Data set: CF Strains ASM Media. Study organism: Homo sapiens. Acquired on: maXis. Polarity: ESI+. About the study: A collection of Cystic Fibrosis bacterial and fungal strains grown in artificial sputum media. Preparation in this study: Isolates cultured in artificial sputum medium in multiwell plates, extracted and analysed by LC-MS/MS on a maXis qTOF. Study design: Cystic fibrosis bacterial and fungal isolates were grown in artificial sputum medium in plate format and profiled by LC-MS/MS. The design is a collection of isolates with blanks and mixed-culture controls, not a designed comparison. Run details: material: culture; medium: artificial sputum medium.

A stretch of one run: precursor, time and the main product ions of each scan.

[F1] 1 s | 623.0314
173.009 193; 180.968 207; 245.940 272; 271.004 188; 289.941 297; 331.946 232; 352.938 291; 393.968 521; 451.805 199; 455.979 350; 475.996 759; 477.890 190; 477.990 767; 540.009 958; 541.022 216; 558.018 658; 602.010 235; 623.034 999

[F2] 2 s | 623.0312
125.992 158; 168.010 130; 267.969 160; 291.934 144; 334.924 148; 351.957 170; 373.967 156; 393.973 305; 413.976 188; 415.967 183; 456.989 197; 457.985 202; 475.992 209; 477.989 463; 478.972 158; 540.002 948; 558.017 235; 623.029 999

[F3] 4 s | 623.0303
125.992 149; 267.949 140; 290.942 147; 297.009 199; 306.937 161; 317.969 175; 331.953 249; 332.939 166; 415.973 163; 422.259 173; 455.987 215; 475.993 225; 477.991 421; 540.005 736; 558.012 512; 603.152 149; 621.413 154; 623.030 999

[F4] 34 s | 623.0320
163.005 138; 185.946 175; 292.004 121; 332.074 179; 351.958 156; 391.972 121; 393.975 299; 416.052 138; 429.779 161; 433.997 163; 477.989 171; 478.046 177; 540.008 688; 541.014 126; 558.019 379; 566.194 150; 602.029 165; 623.032 999

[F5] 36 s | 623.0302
105.989 94; 126.014 124; 129.008 94; 187.947 94; 243.943 110; 247.928 90; 270.009 99; 330.019 90; 346.862 90; 413.973 143; 415.973 120; 455.988 235; 475.992 204; 477.991 131; 540.002 999; 541.022 109; 558.007 195; 623.031 450

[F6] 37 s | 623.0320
125.990 273; 202.979 191; 331.954 349; 351.955 197; 353.950 284; 373.966 213; 393.965 300; 395.956 197; 413.974 338; 415.977 268; 455.990 199; 475.997 257; 477.986 543; 516.028 238; 540.004 999; 541.012 311; 558.019 210; 623.034 770

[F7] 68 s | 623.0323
186.967 137; 212.992 141; 318.888 128; 351.962 189; 352.947 131; 393.989 201; 413.977 240; 415.982 170; 416.978 133; 435.970 131; 475.986 157; 477.002 143; 477.985 244; 478.142 139; 540.004 655; 541.009 184; 580.425 141; 623.032 999

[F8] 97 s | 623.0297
156.879 169; 228.050 181; 289.953 206; 331.024 149; 375.061 158; 393.963 213; 413.977 226; 415.973 247; 455.929 149; 455.980 357; 457.971 224; 472.862 153; 475.988 327; 477.986 597; 540.006 999; 541.000 233; 558.016 427; 623.031 720

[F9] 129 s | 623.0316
165.006 180; 229.987 185; 266.917 172; 289.952 239; 292.917 263; 331.958 346; 350.998 195; 351.969 172; 393.969 328; 413.977 323; 415.967 219; 465.375 174; 475.993 297; 477.990 544; 497.010 177; 540.006 999; 558.019 307; 623.029 822

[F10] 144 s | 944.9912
462.802 539; 527.173 736; 539.882 421; 590.917 828; 624.024 315; 635.131 447; 646.640 657; 646.964 736; 664.760 565; 677.775 513; 678.976 657; 702.226 999; 703.866 552; 722.546 539; 871.051 447; 937.572 315; 945.003 736

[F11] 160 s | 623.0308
243.949 254; 289.950 153; 352.020 139; 387.176 137; 415.976 158; 442.068 133; 455.985 367; 476.002 146; 477.990 392; 480.967 133; 540.003 999; 540.099 189; 558.006 288; 573.226 139; 592.015 133; 619.974 164; 621.306 135; 623.036 702

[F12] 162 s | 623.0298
106.046 188; 167.088 214; 231.116 182; 247.930 367; 254.924 185; 286.989 236; 290.930 188; 344.933 188; 393.974 635; 394.963 185; 413.987 185; 434.965 220; 455.991 524; 475.997 201; 477.992 316; 513.849 204; 539.999 999; 623.026 871

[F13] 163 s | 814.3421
126.055 84; 128.069 80; 133.102 89; 170.080 362; 171.080 145; 188.090 373; 189.100 81; 349.960 84; 350.144 999; 351.148 320; 352.149 270; 375.182 133; 532.687 88; 537.229 474; 538.233 160; 555.241 80; 667.946 84; 724.307 140

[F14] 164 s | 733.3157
64.967 128; 88.951 134; 126.056 132; 128.072 270; 152.074 130; 170.081 999; 171.084 192; 188.091 616; 189.100 234; 190.098 136; 206.106 132; 349.689 143; 350.146 625; 351.218 125; 375.176 234; 537.227 327; 625.260 128; 627.459 154

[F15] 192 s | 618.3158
150.987 351; 182.077 326; 199.116 321; 215.143 402; 227.103 999; 237.136 367; 240.176 351; 291.102 311; 311.032 311; 371.964 351; 393.970 377; 395.999 326; 415.967 557; 455.990 502; 477.990 316; 540.006 743; 558.014 547; 601.366 331

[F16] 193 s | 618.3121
86.099 271; 198.050 267; 199.109 483; 227.105 692; 256.103 271; 260.034 245; 298.065 234; 318.995 241; 342.165 805; 343.174 370; 360.141 245; 373.204 249; 375.234 282; 444.181 307; 507.202 241; 540.005 999; 558.011 267; 616.252 241

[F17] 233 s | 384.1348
95.969 113; 99.088 129; 117.053 152; 131.003 110; 192.002 142; 209.076 110; 211.086 340; 223.088 999; 223.130 111; 224.094 332; 226.070 113; 239.114 106; 264.984 125; 268.076 106; 270.095 117; 319.119 119; 326.091 131; 366.129 373

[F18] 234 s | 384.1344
100.054 153; 103.955 126; 163.879 130; 173.129 121; 184.073 151; 198.053 115; 199.025 121; 200.117 160; 211.086 603; 223.086 999; 224.092 136; 225.121 138; 272.062 128; 295.111 115; 353.087 130; 366.119 341; 367.135 119; 369.079 117

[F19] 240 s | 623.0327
206.963 271; 263.049 276; 269.083 263; 287.950 379; 308.942 284; 311.926 263; 331.956 500; 394.039 280; 394.959 267; 413.991 422; 415.974 284; 455.984 512; 477.989 422; 510.004 263; 540.009 991; 558.032 271; 559.017 263; 623.031 999

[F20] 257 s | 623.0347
247.042 187; 247.933 189; 269.938 192; 270.007 217; 272.935 273; 331.948 214; 333.946 287; 354.265 184; 393.971 287; 399.166 228; 413.973 426; 415.979 181; 455.990 225; 477.987 490; 479.024 212; 540.005 623; 558.011 529; 623.032 999

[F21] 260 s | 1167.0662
147.015 84; 147.148 136; 246.063 999; 246.105 96; 246.149 122; 247.070 337; 248.049 81; 287.080 91; 668.975 88; 686.008 124; 693.191 77; 798.795 101; 845.661 93; 893.085 108; 943.994 320; 944.082 88; 953.619 81; 1017.906 79

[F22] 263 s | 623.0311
269.938 192; 289.940 211; 298.055 145; 307.916 152; 331.948 143; 349.964 150; 351.969 143; 353.132 166; 371.202 159; 382.738 213; 393.972 296; 475.986 321; 477.984 199; 534.524 166; 538.018 150; 540.003 999; 558.022 195; 623.028 446

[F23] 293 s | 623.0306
159.080 267; 173.008 330; 207.015 294; 211.087 262; 232.927 303; 269.030 267; 269.912 303; 281.180 307; 297.249 289; 304.150 285; 358.972 298; 455.989 289; 476.000 330; 478.001 551; 540.000 867; 558.018 447; 619.677 447; 623.032 999

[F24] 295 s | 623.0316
247.042 278; 268.940 282; 291.112 339; 351.959 365; 360.956 274; 385.254 313; 393.971 378; 413.982 408; 415.977 295; 456.006 330; 471.096 282; 476.003 274; 477.991 517; 485.464 291; 509.254 274; 540.005 999; 541.003 295; 623.031 891

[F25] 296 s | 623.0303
137.057 228; 164.935 245; 196.072 232; 213.076 228; 294.934 236; 302.201 253; 343.008 228; 379.184 249; 386.910 261; 393.974 325; 415.968 443; 418.969 304; 515.996 287; 527.255 236; 540.008 814; 558.015 674; 558.050 523; 623.039 999

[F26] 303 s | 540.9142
211.148 153; 221.109 135; 352.948 651; 354.945 729; 354.991 121; 378.033 137; 379.027 141; 380.024 133; 381.031 191; 382.154 123; 386.241 121; 442.486 139; 459.939 125; 466.860 117; 480.474 131; 498.492 123; 538.911 685; 540.910 999

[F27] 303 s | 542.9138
153.001 171; 182.076 171; 202.951 215; 210.069 213; 242.151 159; 273.079 161; 274.030 384; 352.948 494; 354.943 823; 355.947 276; 379.027 641; 380.036 171; 381.029 999; 381.102 159; 382.034 388; 446.926 194; 540.916 674; 542.918 606

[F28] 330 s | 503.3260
86.086 32; 96.051 29; 159.071 36; 160.067 30; 177.890 39; 203.058 35; 226.062 29; 242.157 113; 244.107 35; 244.169 999; 245.171 231; 252.833 30; 260.165 755; 260.206 38; 261.165 223; 262.171 65; 296.979 35; 388.221 29

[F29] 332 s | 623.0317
200.129 247; 227.978 265; 260.171 221; 269.990 225; 342.758 236; 391.974 265; 393.962 269; 394.988 221; 413.981 265; 415.977 328; 475.998 217; 477.988 520; 540.003 903; 558.024 487; 575.093 236; 576.949 240; 621.420 416; 623.030 999

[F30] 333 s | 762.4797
177.112 94; 178.060 92; 195.060 115; 200.993 110; 217.870 115; 242.157 106; 244.168 407; 245.172 95; 260.164 999; 261.162 243; 261.198 94; 261.221 101; 262.186 97; 285.170 101; 376.105 113; 482.700 122; 621.568 99; 699.185 110

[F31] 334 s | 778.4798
64.994 125; 182.069 156; 211.096 86; 254.055 146; 260.165 999; 261.167 339; 298.965 99; 327.062 109; 358.069 111; 361.103 86; 363.176 86; 462.999 95; 465.037 119; 485.074 90; 487.151 88; 575.003 90; 640.981 109; 693.982 88

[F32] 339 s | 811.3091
105.068 25; 110.074 28; 142.031 24; 154.059 24; 156.989 29; 216.099 23; 230.947 25; 315.070 23; 371.738 26; 409.163 67; 420.252 25; 421.785 27; 424.947 34; 425.135 999; 425.320 29; 426.139 289; 427.137 159; 722.098 26

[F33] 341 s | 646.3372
119.092 68; 159.075 65; 162.058 75; 216.119 72; 259.191 75; 260.165 999; 260.256 76; 261.169 183; 272.971 80; 286.883 76; 295.118 108; 302.184 75; 374.857 71; 387.234 64; 409.160 176; 410.163 85; 496.962 68; 559.935 73

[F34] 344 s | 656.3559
129.054 125; 151.983 104; 270.185 999; 270.229 155; 271.185 262; 319.101 95; 324.740 88; 337.139 90; 373.269 95; 379.072 79; 387.184 81; 390.850 84; 409.163 316; 458.919 79; 472.007 84; 480.471 81; 543.042 95; 596.386 88

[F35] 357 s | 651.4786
153.019 35; 227.774 38; 261.102 33; 265.136 37; 315.003 42; 319.222 50; 320.231 30; 335.217 54; 337.235 999; 338.239 281; 339.241 101; 340.238 38; 341.317 35; 379.249 40; 483.923 32; 557.159 33; 563.129 33; 607.196 32

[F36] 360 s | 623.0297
237.105 210; 247.933 190; 269.948 210; 307.187 196; 333.942 230; 352.184 230; 383.138 210; 475.996 223; 477.988 293; 479.011 210; 540.004 999; 544.720 200; 558.015 513; 558.079 220; 567.122 187; 570.298 190; 604.500 293; 623.030 812

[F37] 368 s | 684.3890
137.908 25; 197.078 30; 212.076 29; 217.858 28; 230.884 26; 268.171 154; 269.174 81; 269.213 25; 270.150 32; 270.185 999; 271.190 206; 272.189 37; 332.212 27; 357.061 24; 379.458 31; 437.192 86; 509.079 29; 663.019 27

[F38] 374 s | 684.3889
124.934 54; 142.942 62; 183.074 48; 208.163 52; 224.936 52; 270.185 999; 270.232 68; 270.257 61; 271.190 199; 272.199 233; 273.204 128; 351.998 53; 397.262 53; 417.087 65; 437.193 58; 443.884 61; 446.972 47; 534.042 49

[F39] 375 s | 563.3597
98.964 61; 118.066 64; 182.034 74; 183.868 82; 229.066 63; 270.184 76; 272.204 74; 273.201 117; 288.188 68; 289.199 104; 291.160 76; 292.166 999; 292.208 64; 293.175 126; 294.184 879; 295.189 73; 378.956 63; 492.074 61

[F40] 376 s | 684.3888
140.071 137; 142.949 84; 270.185 999; 271.188 199; 272.203 540; 273.209 291; 294.176 93; 301.142 79; 329.208 103; 351.189 91; 353.215 111; 357.139 81; 416.990 89; 527.260 99; 555.092 105; 583.461 110; 625.376 94; 681.434 111

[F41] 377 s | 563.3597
245.152 79; 257.989 85; 268.888 105; 272.201 275; 272.252 97; 273.205 339; 274.205 231; 284.204 115; 288.196 279; 289.200 427; 290.203 91; 292.166 772; 293.164 191; 294.183 999; 295.186 223; 295.241 105; 310.177 88; 334.895 99

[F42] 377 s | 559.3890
87.049 33; 169.140 27; 218.972 31; 254.892 28; 255.203 26; 270.185 657; 271.190 112; 272.201 999; 273.204 226; 274.207 28; 285.185 25; 286.185 26; 287.190 36; 288.196 931; 289.198 222; 292.167 76; 294.182 32; 294.251 26

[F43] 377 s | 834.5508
184.073 120; 205.773 63; 256.950 125; 270.194 61; 272.203 232; 273.205 186; 274.207 65; 288.195 123; 289.200 113; 292.167 809; 293.169 205; 294.183 999; 295.184 194; 310.182 103; 312.197 128; 561.338 86; 563.363 97; 563.502 66

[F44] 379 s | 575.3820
133.070 60; 178.899 55; 229.060 64; 286.180 109; 288.078 66; 288.196 999; 288.246 78; 289.145 64; 289.198 290; 291.200 56; 302.170 65; 308.155 56; 320.174 59; 342.805 56; 355.815 66; 358.159 56; 426.760 56; 543.973 56

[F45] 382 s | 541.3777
158.131 40; 160.087 39; 163.112 39; 164.929 40; 179.916 37; 187.087 42; 270.185 999; 270.230 45; 271.121 37; 271.188 86; 272.052 72; 272.201 769; 273.202 128; 281.697 45; 330.240 45; 379.156 48; 402.090 48; 519.715 42

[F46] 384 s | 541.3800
112.998 72; 121.999 64; 155.929 76; 185.087 65; 244.906 61; 267.126 62; 268.271 61; 270.184 848; 270.231 64; 271.188 220; 272.202 999; 272.240 83; 273.206 145; 275.136 62; 318.303 73; 355.006 75; 397.115 62; 442.507 65

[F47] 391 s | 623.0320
125.995 220; 127.985 216; 237.224 292; 266.990 380; 287.030 220; 299.309 216; 324.185 248; 351.958 264; 395.089 236; 455.984 328; 477.981 392; 510.278 220; 540.011 736; 542.027 228; 558.015 472; 621.008 280; 621.418 340; 623.029 999

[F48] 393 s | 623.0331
149.027 277; 189.961 200; 228.146 214; 267.936 237; 291.937 197; 298.229 194; 393.966 347; 415.974 314; 425.307 197; 443.277 204; 455.987 311; 476.010 194; 477.990 281; 540.001 438; 557.989 210; 558.026 565; 621.417 214; 623.031 999

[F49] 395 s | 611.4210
63.908 86; 156.016 106; 156.946 136; 282.281 96; 296.204 157; 298.216 999; 298.265 136; 299.221 180; 300.221 91; 312.196 114; 313.235 107; 314.212 569; 314.284 107; 315.221 190; 316.224 94; 371.157 99; 539.028 112; 609.172 89

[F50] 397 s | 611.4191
125.165 136; 228.128 134; 267.153 139; 282.276 223; 284.214 169; 296.201 223; 296.328 146; 297.202 153; 298.217 877; 299.223 343; 314.210 999; 314.259 160; 315.214 339; 316.313 155; 318.179 141; 323.316 167; 345.261 141; 479.134 155

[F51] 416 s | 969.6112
129.053 40; 130.051 39; 159.063 40; 319.223 50; 341.254 42; 343.273 40; 360.283 43; 487.230 43; 491.571 45; 503.241 42; 503.337 40; 632.679 46; 673.375 999; 674.375 308; 675.384 165; 694.363 37; 695.363 80; 782.446 40

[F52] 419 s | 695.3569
133.010 132; 157.108 139; 215.098 99; 254.061 94; 254.819 110; 319.213 103; 368.324 152; 381.176 116; 381.308 119; 394.272 105; 417.160 116; 519.316 128; 522.283 99; 525.227 999; 526.234 134; 550.485 130; 587.390 119; 695.354 107

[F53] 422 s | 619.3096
286.125 139; 319.223 999; 320.225 302; 321.296 148; 322.217 161; 332.937 150; 349.960 137; 367.150 139; 393.971 135; 413.973 156; 455.978 263; 478.003 174; 483.836 135; 499.359 217; 540.008 404; 558.019 241; 561.616 139; 619.309 452

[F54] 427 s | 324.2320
145.053 143; 146.028 153; 159.068 697; 160.040 145; 172.078 439; 173.083 164; 177.046 264; 183.068 330; 184.074 581; 194.101 162; 196.076 205; 198.091 528; 199.097 377; 210.089 999; 211.098 499; 212.102 279; 322.220 279; 324.232 583

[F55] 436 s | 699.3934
85.032 127; 159.103 73; 161.976 77; 167.999 77; 180.154 91; 184.074 299; 212.995 84; 227.204 84; 315.103 213; 333.122 74; 383.161 75; 407.276 360; 408.344 74; 440.281 71; 503.246 181; 504.242 68; 553.334 142; 699.391 999

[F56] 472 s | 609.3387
123.141 83; 153.093 88; 178.134 84; 184.075 137; 227.046 83; 236.010 72; 252.072 86; 265.168 78; 309.138 74; 311.193 69; 321.125 78; 356.209 83; 356.904 70; 387.031 74; 441.278 89; 582.448 75; 607.348 92; 609.341 999

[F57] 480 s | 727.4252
81.073 111; 86.099 108; 120.974 107; 164.009 104; 189.088 93; 232.206 119; 240.173 90; 334.131 86; 371.765 90; 377.267 999; 401.282 111; 457.885 89; 531.276 90; 563.507 93; 581.350 110; 589.515 99; 666.490 208; 727.422 341

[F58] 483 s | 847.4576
184.074 198; 279.233 81; 356.986 81; 359.051 88; 374.138 108; 377.266 999; 378.271 264; 380.419 72; 397.167 76; 419.140 95; 431.264 84; 493.154 83; 494.197 72; 577.995 87; 661.601 105; 661.653 91; 666.494 114; 807.997 152

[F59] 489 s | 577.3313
78.032 53; 104.997 60; 121.111 59; 137.130 60; 149.023 71; 261.149 84; 264.279 62; 276.113 74; 279.081 57; 292.240 52; 311.856 63; 321.235 51; 379.170 999; 380.176 146; 381.181 75; 407.202 286; 408.206 146; 575.419 62

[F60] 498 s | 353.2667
89.105 101; 114.027 126; 124.996 98; 135.119 88; 145.108 93; 159.070 759; 172.077 999; 173.084 403; 184.075 87; 186.089 368; 206.078 107; 209.968 92; 228.141 110; 284.204 90; 287.107 99; 312.242 113; 312.271 88; 338.334 129

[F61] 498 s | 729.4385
111.046 153; 184.072 844; 207.009 136; 315.104 336; 350.221 129; 350.250 138; 353.300 130; 403.269 153; 437.326 177; 438.321 147; 531.279 253; 583.390 170; 591.530 168; 592.538 138; 592.576 171; 685.451 132; 686.473 136; 729.437 999

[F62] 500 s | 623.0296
99.082 262; 99.996 244; 141.073 234; 219.184 237; 264.265 316; 282.281 248; 351.968 234; 371.964 230; 373.027 244; 385.652 262; 393.974 298; 415.981 237; 455.985 302; 475.993 327; 477.996 237; 540.008 690; 558.013 345; 623.033 999

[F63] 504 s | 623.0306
264.265 227; 265.270 192; 269.938 378; 318.934 183; 341.243 180; 353.262 192; 367.146 192; 370.142 208; 372.992 195; 393.960 224; 393.988 186; 394.969 189; 455.984 652; 477.996 536; 494.011 199; 540.006 681; 558.016 362; 623.030 999

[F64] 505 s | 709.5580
164.009 50; 165.126 44; 184.075 109; 197.089 47; 333.989 60; 350.277 48; 353.265 999; 354.269 262; 372.114 45; 377.248 46; 378.333 132; 378.367 44; 379.280 625; 379.335 190; 380.285 114; 381.296 72; 426.292 44; 565.504 62

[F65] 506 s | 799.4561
78.069 115; 115.076 87; 125.001 86; 138.908 81; 140.066 90; 140.964 159; 157.145 89; 184.075 744; 251.051 81; 334.240 91; 353.265 999; 353.320 106; 354.272 180; 354.317 91; 659.591 136; 685.628 80; 703.618 87; 739.454 83

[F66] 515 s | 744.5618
168.069 132; 184.075 999; 197.028 167; 270.808 140; 271.757 132; 339.284 224; 352.367 128; 379.281 346; 388.283 419; 389.287 134; 391.319 177; 413.210 250; 603.538 468; 604.547 378; 605.552 478; 606.553 145; 742.565 216; 744.561 287

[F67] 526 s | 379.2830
57.900 185; 92.052 165; 114.095 142; 139.171 142; 156.140 142; 159.069 718; 172.076 999; 173.081 173; 182.097 142; 184.067 244; 185.084 199; 186.090 145; 199.095 145; 214.122 213; 226.124 150; 247.101 199; 264.277 165; 373.253 201

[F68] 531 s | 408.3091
80.052 393; 86.099 321; 95.034 315; 103.049 321; 111.119 369; 123.062 458; 124.996 345; 126.003 345; 146.960 345; 150.089 393; 169.076 357; 182.084 690; 184.074 999; 185.081 428; 219.207 434; 249.175 375; 264.267 422; 281.103 428

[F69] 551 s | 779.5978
184.074 260; 197.959 48; 219.063 31; 233.878 28; 260.162 29; 339.280 29; 381.295 211; 382.300 51; 418.334 26; 421.173 37; 421.292 999; 422.293 256; 423.234 31; 423.300 58; 424.304 36; 452.236 26; 474.225 27; 492.095 27

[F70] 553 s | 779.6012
98.076 51; 101.061 49; 118.090 55; 125.019 56; 146.979 47; 184.074 410; 186.082 48; 288.226 50; 308.160 50; 361.272 53; 381.296 115; 382.305 104; 417.383 52; 421.181 48; 421.291 999; 422.295 284; 693.987 156; 699.458 48

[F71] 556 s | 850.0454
135.114 209; 149.069 167; 184.077 999; 185.083 155; 302.893 176; 455.310 158; 463.263 167; 486.383 173; 559.996 191; 589.489 271; 661.609 164; 668.584 161; 669.519 173; 791.658 194; 807.997 823; 808.976 283; 831.591 155; 846.689 158

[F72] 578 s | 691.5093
81.069 140; 109.102 146; 169.047 138; 219.212 132; 239.258 145; 251.057 142; 260.167 132; 282.281 212; 409.254 140; 505.346 173; 506.350 309; 547.468 149; 549.489 267; 550.495 203; 594.828 136; 689.490 297; 689.568 155; 691.510 999

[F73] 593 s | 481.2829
174.014 92; 184.070 101; 185.889 68; 190.029 92; 254.140 82; 281.296 107; 282.274 68; 292.253 59; 298.251 59; 311.298 88; 326.314 88; 350.206 56; 367.004 65; 381.063 77; 405.241 106; 425.184 67; 479.207 112; 481.287 999

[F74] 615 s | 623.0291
115.093 215; 117.098 175; 185.976 162; 248.918 170; 264.265 999; 265.270 332; 282.276 181; 310.331 173; 311.319 162; 477.993 316; 484.710 189; 506.857 183; 525.508 173; 540.009 388; 602.026 170; 620.377 199; 621.364 173; 623.030 492
